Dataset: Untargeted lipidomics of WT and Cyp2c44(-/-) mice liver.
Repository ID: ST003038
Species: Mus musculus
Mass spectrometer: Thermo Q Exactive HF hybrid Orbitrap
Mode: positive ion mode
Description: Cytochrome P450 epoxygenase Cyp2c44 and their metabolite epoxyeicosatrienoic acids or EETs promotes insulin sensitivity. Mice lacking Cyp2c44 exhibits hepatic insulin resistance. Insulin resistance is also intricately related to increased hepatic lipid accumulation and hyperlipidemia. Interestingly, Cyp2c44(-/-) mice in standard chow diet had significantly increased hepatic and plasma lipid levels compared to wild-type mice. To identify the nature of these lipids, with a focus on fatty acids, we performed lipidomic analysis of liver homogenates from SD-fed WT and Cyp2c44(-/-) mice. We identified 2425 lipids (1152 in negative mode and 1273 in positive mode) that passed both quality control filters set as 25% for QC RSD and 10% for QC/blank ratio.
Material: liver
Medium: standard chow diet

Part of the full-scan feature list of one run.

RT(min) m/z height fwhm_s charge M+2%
7.86 838.5602 4.6e7 5 1 15
7.86 541.4603 4.6e7 5 1 9
7.86 778.5390 3.4e7 5 1 11
7.86 523.4499 2.3e7 5 1 7
7.86 820.5502 1.2e7 4 1 -
7.87 798.5652 1.9e7 5 1 -
7.87 666.4286 1.6e7 4 1 9
7.87 307.1900 9.8e6 9 1 -
7.88 910.7139 1.8e8 8 1 20
7.88 915.6693 1.4e7 6 1 18
7.88 469.3275 1.3e7 8 1 6
7.90 786.5075 3.0e7 5 1 14
7.90 587.4301 1.8e7 5 1 -
7.90 485.3016 1.7e7 7 1 5
7.90 512.4661 1.3e7 5 1 -
7.91 447.3458 2.0e9 9 1 5
7.91 696.4754 7.2e7 5 1 12
7.92 679.4488 5.1e7 4 1 11
7.92 622.4679 4.7e7 5 1 -
7.92 836.5232 2.1e7 4 1 -
7.92 496.5073 2.1e7 4 1 -
7.92 649.4015 1.8e7 4 1 10
7.92 464.3719 1.6e7 8 1 5
7.94 557.4559 2.6e7 4 1 8
7.95 854.5702 1.7e8 4 1 17
7.95 864.5904 1.2e7 3 1 -
7.95 880.5857 1.2e7 3 1 15
7.97 778.5389 8.9e7 4 1 -
7.97 647.4222 2.0e7 3 1 11
7.97 822.5647 1.1e7 5 1 -
7.98 780.5542 4.6e8 4 1 12
7.98 772.5500 1.7e7 4 1 -
7.98 1584.0945 1.2e7 4 1 54
8.00 804.5542 5.4e8 4 1 16
8.00 571.4349 1.0e7 5 1 -
8.01 638.4990 3.4e7 8 1 11
8.01 924.7290 1.3e7 5 1 19
8.03 788.5449 2.6e7 4 1 -
8.04 830.5701 1.1e9 5 1 15
8.04 812.5234 3.5e7 5 1 14
8.04 818.5344 3.0e7 4 1 15
8.06 608.4642 1.5e7 5 1 9
8.06 694.4598 1.3e7 4 1 -
8.06 826.5973 1.0e7 5 1 15
8.07 461.3614 2.3e8 9 1 6
8.07 900.5603 1.9e7 4 1 17
8.07 738.5092 1.7e7 4 1 11
8.07 587.4664 1.3e7 9 1 -
8.09 762.5079 1.6e8 4 1 13
8.09 754.5392 7.0e7 4 1 -
8.09 768.5548 1.4e7 4 1 11
8.10 856.5856 3.2e7 5 1 17
8.10 783.5649 1.1e7 4 - -
8.11 808.5129 1.3e8 4 1 13
8.11 557.4560 4.8e7 5 1 8
8.11 774.5659 2.4e7 4 1 -
8.11 834.5283 1.3e7 5 1 -
8.14 788.5238 1.4e8 4 1 14
8.14 792.5549 1.3e8 4 1 14
8.14 675.5442 1.9e7 4 1 11
8.16 806.5698 7.9e8 5 1 14
8.16 730.5388 1.1e8 5 1 11
8.16 701.5595 5.4e7 5 1 9
8.16 818.5692 4.1e7 5 1 13
8.17 1586.1116 1.1e7 5 1 -
8.19 780.5546 7.6e8 4 1 -
8.19 756.5549 5.9e8 7 1 12
8.19 876.5604 6.6e7 5 1 15
8.19 1536.0959 2.4e7 4 1 83
8.19 1560.0956 1.5e7 4 1 -
8.19 1512.0950 1.1e7 4 1 36
8.20 541.4602 4.2e7 4 1 8
8.20 902.5760 2.4e7 6 1 17
8.20 523.4495 1.8e7 4 1 8
8.22 738.5080 2.0e7 5 1 -
8.24 782.5693 1.1e9 4 1 13
8.24 1564.1245 3.6e7 4 1 41
8.25 768.5551 8.2e7 3 1 -
8.25 794.5699 3.6e7 3 1 13
8.25 764.5232 2.8e7 3 1 13
8.25 784.5149 1.9e7 3 1 -
8.25 750.5087 1.2e7 3 - -
8.25 333.2055 1.2e7 6 1 -
8.25 822.5999 1.1e7 3 1 -
8.26 606.4720 2.0e7 4 1 8
8.26 1588.1272 1.7e7 4 1 51
8.28 806.6594 1.2e7 7 1 -
8.28 806.6404 9.9e6 7 1 -
8.33 806.5703 1.6e9 7 1 -
8.33 832.5849 1.9e8 8 1 20
8.33 201.6383 1.2e7 7 - -
8.35 744.5544 7.3e7 4 1 12
8.35 770.5707 5.4e7 4 1 13
8.35 740.5230 2.9e7 4 1 -
8.35 689.5598 1.7e7 4 1 11
8.35 738.5079 1.3e7 5 1 -
8.35 794.5688 1.3e7 3 1 27
8.35 858.6004 1.0e7 4 1 -
8.37 730.5410 4.1e7 3 1 -
8.37 792.5549 3.1e7 3 1 -
8.37 557.4558 1.6e7 4 1 -
8.37 1588.1268 1.4e7 4 1 -
8.37 680.5259 1.0e7 3 - -
8.37 719.5713 1.0e7 3 1 -
8.37 714.5069 1.0e7 4 1 -
8.38 808.5808 4.2e8 10 1 14
8.40 782.5704 1.5e9 5 1 -
8.40 1590.1418 3.6e7 6 1 43
8.41 1564.1274 1.4e8 5 1 52
8.43 1546.0803 2.7e7 4 1 57
8.43 1514.1123 1.6e7 4 1 -
8.45 764.5233 1.4e8 4 1 -
8.45 732.5547 1.2e8 4 1 11
8.45 820.5854 8.1e7 4 1 15
8.45 1540.1275 3.7e7 4 1 96
8.45 790.5379 3.4e7 5 1 12
8.45 790.5750 2.1e7 4 1 -
8.45 1528.0337 1.0e7 4 1 47
8.45 706.5392 9.8e6 4 1 -
8.46 1522.0802 3.2e7 8 1 -
8.50 1516.1280 2.2e8 6 1 47
8.50 703.5755 5.0e7 7 1 -
8.52 758.5705 1.2e9 9 1 13
8.54 904.5918 1.2e7 6 1 16
8.55 808.5856 7.3e7 4 1 -
8.55 682.5411 4.3e7 4 1 13
8.55 1524.0892 1.6e7 9 1 31
8.55 792.5901 1.3e7 4 1 -
8.57 784.5858 4.2e8 5 1 14
8.57 796.5852 8.2e7 3 1 -
8.57 740.5237 6.2e7 3 1 -
8.57 766.5384 4.6e7 8 1 -
8.57 766.5754 1.4e7 4 1 -
8.57 812.5448 1.4e7 4 1 12
8.58 753.6145 4.0e7 4 1 11
8.58 860.6171 1.6e7 4 1 -
8.58 1592.1586 1.0e7 3 1 50
8.59 746.5703 2.6e7 6 1 13
8.59 748.5286 1.3e7 5 1 -
8.61 834.6018 1.6e9 5 1 16
8.61 794.6067 3.7e7 5 1 -
8.61 208.6462 1.2e7 5 2 -
8.63 768.5909 4.6e7 4 1 -
8.63 1550.1120 1.4e7 4 1 -
8.64 772.5861 2.9e8 4 1 13
8.64 716.5232 1.2e8 4 1 10
8.64 541.4604 8.1e7 4 1 8
8.64 742.5390 4.3e7 4 1 12
8.64 523.4498 3.2e7 4 1 8
8.64 820.5861 2.2e7 4 1 28
8.64 705.5913 2.2e7 4 1 13
8.64 854.6271 1.2e7 2 1 -
8.64 742.5752 1.1e7 4 1 -
8.65 837.6153 9.8e7 6 1 6
8.65 658.5410 7.1e7 3 1 12
8.65 684.5568 3.4e7 3 1 13
8.65 744.5906 3.2e7 3 1 -
8.65 798.6017 2.2e7 4 1 16
8.65 717.5899 1.7e7 3 - -
8.65 828.6129 1.2e7 3 1 -
8.65 750.5444 1.2e7 4 1 11
8.65 848.6168 1.1e7 3 1 -
8.67 810.6019 1.3e9 4 1 15
8.67 1526.1123 1.0e7 2 1 45
8.68 1473.0438 1.5e7 4 1 49
8.70 680.4809 8.7e7 5 1 11
8.70 1570.1746 7.7e7 4 1 -
8.70 663.4540 4.2e7 5 1 11
8.70 1342.9238 1.4e7 4 1 44
8.71 760.5862 7.7e8 5 1 12
8.71 1520.1591 9.0e7 5 1 48
8.71 1423.0280 1.2e7 4 1 51
8.71 1544.1598 1.1e7 4 1 -
8.73 734.5703 1.7e8 5 1 11
8.73 792.5540 1.1e8 5 1 15
8.73 1494.1436 3.3e7 4 1 45
8.73 1552.1274 2.5e7 4 1 -
8.75 1546.1745 6.6e7 4 1 48
8.77 1572.1898 1.1e8 4 1 48
8.77 1578.1422 2.3e7 5 1 -
8.78 786.6017 1.2e9 5 1 13
8.80 658.5410 6.0e7 5 1 -
8.80 684.5567 5.1e7 4 1 -
8.80 1554.1427 2.7e7 5 1 49
8.80 538.5182 2.2e7 5 1 6
8.80 836.6172 1.7e7 5 1 -
8.82 812.6171 4.7e8 5 1 15
8.82 768.5552 2.8e8 5 1 -
8.82 731.6070 1.1e8 5 1 -
8.82 1536.0965 3.4e7 4 1 50
8.82 1580.1547 1.6e7 7 1 51
8.83 824.6163 4.9e7 5 1 -
8.84 774.6015 1.3e8 4 1 13
8.84 862.6330 5.9e7 4 1 -
8.84 748.5857 4.1e7 4 1 12
8.84 718.5392 2.2e7 4 1 12
8.84 1512.0965 2.1e7 3 1 51
8.84 776.5598 1.8e7 4 1 -
8.86 796.6223 5.0e7 4 1 13
8.86 1488.0964 1.9e7 4 1 45
8.87 744.5552 2.2e8 4 1 12
8.87 800.6173 1.7e8 4 1 13
8.87 686.5726 4.4e7 5 1 12
8.87 718.5753 3.9e7 4 1 -
8.89 746.6056 1.7e8 4 1 10
8.89 660.5568 1.6e8 4 1 11
8.89 770.5704 8.0e7 4 1 13
8.89 733.6229 3.8e7 3 1 12
8.89 778.5757 2.8e7 4 1 28
8.89 856.6439 1.4e7 4 1 13
8.90 720.5911 1.8e8 4 1 11
8.90 634.5412 1.6e8 3 1 -
8.90 752.5600 9.7e7 4 1 14
8.90 745.6221 6.1e7 3 - -
8.90 772.6218 5.6e7 4 1 -
8.90 301.2160 2.9e7 3 1 -
8.90 782.5702 2.6e7 4 1 17
8.90 826.6330 2.0e7 4 1 -
8.90 569.4928 1.1e7 5 1 11
8.91 541.4606 2.2e8 4 1 8
8.91 838.6331 1.2e8 5 1 -
8.91 523.4500 1.0e8 5 1 9
8.91 574.4826 3.4e7 3 1 7
8.91 820.5861 2.3e7 3 1 24
8.91 267.2105 1.6e7 6 1 -
8.91 1162.9937 1.3e7 3 1 41
8.92 796.5855 2.2e7 9 1 -
8.92 702.5440 1.0e7 4 1 -
8.94 788.6175 1.4e9 4 1 14
8.94 1576.2222 2.8e7 3 1 50
8.94 584.5247 2.5e7 5 1 8
8.94 1550.2070 1.4e7 4 1 54
8.94 846.6389 9.9e6 4 1 -
8.95 762.6020 3.9e8 4 1 12
8.96 636.5566 8.2e8 4 1 10
8.96 339.2888 1.2e7 5 1 -
8.96 601.5185 1.1e7 5 1 13
8.98 610.5411 9.6e8 4 1 9
8.98 814.6327 2.3e8 5 1 15
8.98 337.2733 3.3e7 4 1 -
8.98 313.2732 2.4e7 4 1 -
8.98 575.5028 1.8e7 4 1 8
8.98 1229.0605 1.2e7 4 1 45
8.98 1203.0455 1.0e7 3 1 35
8.99 811.6695 2.0e8 5 1 14
8.99 848.6538 3.3e7 5 1 -
9.01 785.6542 3.3e8 5 1 14
9.02 759.6387 6.0e8 5 1 12
9.02 746.5709 8.9e7 5 1 13
9.02 840.6484 2.4e7 5 1 -
9.03 804.5913 2.8e7 4 1 -
9.03 712.5884 1.6e7 4 1 -
9.04 686.5728 2.0e8 4 1 23
9.04 285.2210 1.4e8 5 1 2
9.04 566.5505 6.7e7 4 1 9
9.04 802.6330 5.8e7 4 1 13
9.04 772.5863 4.0e7 5 1 14
9.04 780.5913 2.8e7 7 1 -
9.04 850.6687 2.1e7 4 1 12
9.04 592.5661 1.8e7 4 1 8
9.04 644.5618 1.2e7 4 1 -
9.04 548.5389 9.8e6 4 1 -
9.05 831.6960 4.2e7 4 1 14
9.05 776.6170 2.5e7 4 1 14
9.05 758.5708 1.9e7 17 1 -
9.05 714.6042 1.5e7 4 1 11
9.05 828.6475 1.3e7 6 1 15
9.05 605.5841 1.1e7 3 - -
9.07 824.6539 4.5e7 4 1 -
9.07 806.6066 2.6e7 4 1 15
9.07 598.5404 1.5e7 4 1 -
9.08 799.6701 2.8e8 5 1 14
9.08 624.5569 4.0e7 5 1 9
9.08 805.6800 4.0e7 4 1 14
9.08 826.6672 2.4e7 5 1 -
9.08 650.5726 1.4e7 5 1 12
9.09 541.4607 1.4e8 6 1 9
9.09 748.6230 7.9e7 4 1 13
9.09 523.4501 6.9e7 7 1 8
9.09 558.4879 5.4e7 5 1 8
9.09 762.6582 1.7e7 4 1 -
9.11 773.6546 5.7e8 3 1 12
9.12 866.6644 1.2e7 4 1 -
9.13 662.5725 7.8e8 3 1 12
9.13 816.6488 1.4e8 4 1 15
9.13 341.3047 1.6e7 3 1 -
9.13 730.5754 1.6e7 4 1 -
9.13 645.5456 1.2e7 3 1 12
9.13 782.6055 1.0e7 7 1 -
9.15 790.6336 7.6e7 4 1 12
9.15 842.6641 2.3e7 6 1 14
9.15 603.5342 1.6e7 4 1 -
9.15 580.5665 1.1e7 3 1 -
9.15 551.4815 9.8e6 4 1 -
9.16 638.5725 5.1e8 4 1 10
9.16 612.5569 4.1e8 3 1 10
9.16 339.2889 3.2e7 3 1 -
9.16 569.4927 2.4e7 4 1 9
9.16 577.5181 2.0e7 4 1 9
9.16 313.2733 1.4e7 3 1 -
9.16 1207.0773 1.4e7 3 1 41
9.16 1233.0920 1.3e7 3 1 35
9.17 813.6854 1.5e9 4 1 15
9.17 586.5402 2.0e7 4 1 7
9.17 203.4171 1.0e7 4 2 -
9.22 787.6702 1.5e9 6 1 13
9.22 1574.3269 3.5e7 4 1 53
9.24 646.6137 4.7e7 4 1 11
9.25 620.5982 1.1e8 4 1 10
9.25 594.5817 6.5e7 4 1 9
9.25 784.6682 2.2e7 4 1 -
9.25 285.2210 1.3e7 4 1 -
9.25 602.5866 1.2e7 4 1 13
9.27 833.7111 3.8e7 4 1 14
9.27 827.7007 3.4e7 4 - -
9.27 626.5723 1.3e7 4 1 8
9.27 652.5882 9.7e6 5 1 10
9.28 776.6545 2.2e7 4 1 13
9.30 801.6857 1.1e9 5 1 14
9.32 844.6799 1.5e7 5 1 16
9.33 744.5937 3.3e8 4 1 16
9.33 634.6140 8.1e7 3 1 11
9.33 727.5672 3.6e7 4 1 16
9.33 904.7614 1.4e7 4 1 -
9.33 906.7751 1.1e7 4 1 -
9.33 818.6640 1.0e7 3 1 12
9.33 798.6842 1.0e7 3 1 -
9.34 269.2262 1.8e8 3 1 2
9.34 608.5975 7.3e7 3 1 11
9.34 666.6040 6.7e7 3 1 12
9.34 569.4927 2.2e7 4 1 9
9.34 841.7170 1.6e7 3 1 14
9.34 692.6195 1.2e7 3 1 -
9.34 888.7666 1.1e7 5 1 -
9.34 694.5984 1.1e7 3 1 -
9.34 870.6952 1.0e7 4 1 17
9.34 551.4814 1.0e7 4 1 8
9.34 770.6309 9.8e6 3 1 -
9.36 640.5883 9.1e7 4 1 10
9.36 614.5724 1.2e7 5 1 9
9.37 815.7015 1.5e9 6 1 15
9.37 203.9212 1.1e7 5 2 -
9.42 648.6296 4.4e8 5 1 11
9.42 630.6185 4.6e7 5 1 11
9.42 812.7006 1.5e7 4 - -
9.42 1296.2481 1.4e7 4 1 43
9.44 622.6143 6.6e8 4 1 11
9.44 604.6028 9.5e7 4 1 10
9.44 1244.2175 4.2e7 3 1 41
9.44 1270.2328 3.1e7 3 1 42
9.45 829.7171 8.8e7 5 1 14
9.45 582.5821 2.1e7 3 1 8
9.45 1464.9879 1.4e7 4 1 -
9.47 1515.0038 2.2e7 4 1 52
9.47 1040.7703 1.1e7 4 1 31
9.48 651.6485 1.0e7 3 1 -
9.49 940.7393 3.1e7 4 1 23
9.49 890.7823 1.8e7 4 1 23
9.49 990.7555 1.7e7 4 1 28
9.49 722.6308 1.5e7 4 1 15
9.49 662.6455 1.5e7 4 1 13
9.49 668.6559 1.3e7 3 1 11
9.49 625.6330 1.1e7 2 1 -
9.49 1491.0032 1.1e7 3 1 50
9.51 636.6298 3.1e8 3 1 11
9.51 618.6191 4.1e7 3 1 11
9.51 1272.2487 1.3e7 3 1 42
9.51 1440.9875 1.1e7 4 1 41
9.52 1467.0032 7.4e7 6 1 -
9.52 668.6196 1.3e7 3 1 11
9.53 599.5033 1.2e7 6 1 -
9.55 269.2260 2.6e9 6 1 2
9.55 213.1635 1.8e7 4 1 -
9.55 525.4657 1.7e7 4 1 9
9.55 201.1634 1.2e7 4 1 42
9.56 1066.9520 2.7e7 4 1 34
9.58 812.6565 6.9e8 4 1 18
9.58 795.6302 4.6e7 4 1 17
9.60 966.7553 2.1e7 7 1 -
9.60 888.7667 1.3e7 5 1 -
9.61 650.6453 4.0e8 4 1 11
9.61 942.7551 1.4e8 9 1 -
9.61 992.7705 1.0e8 5 1 -
9.61 632.6345 5.7e7 4 1 11
9.61 916.7408 3.3e7 7 1 -
9.61 1300.2795 2.2e7 4 1 44
9.61 890.7250 1.9e7 5 1 -
9.61 864.7095 1.7e7 7 1 -
9.61 838.6934 1.2e7 5 1 -
9.61 788.6774 9.8e6 8 1 -
9.64 1469.0185 6.9e7 6 1 44
9.64 815.6988 1.0e7 9 - -
9.65 664.6608 2.3e7 5 1 12
9.65 1495.0335 1.9e7 5 1 44
9.65 814.6940 1.2e7 5 - -
9.69 866.7249 5.3e7 9 1 -
9.69 523.4501 1.7e7 15 1 8
9.70 918.7563 3.2e8 7 1 -
9.70 892.7409 1.4e8 7 1 -
9.70 816.7089 6.7e7 8 1 -
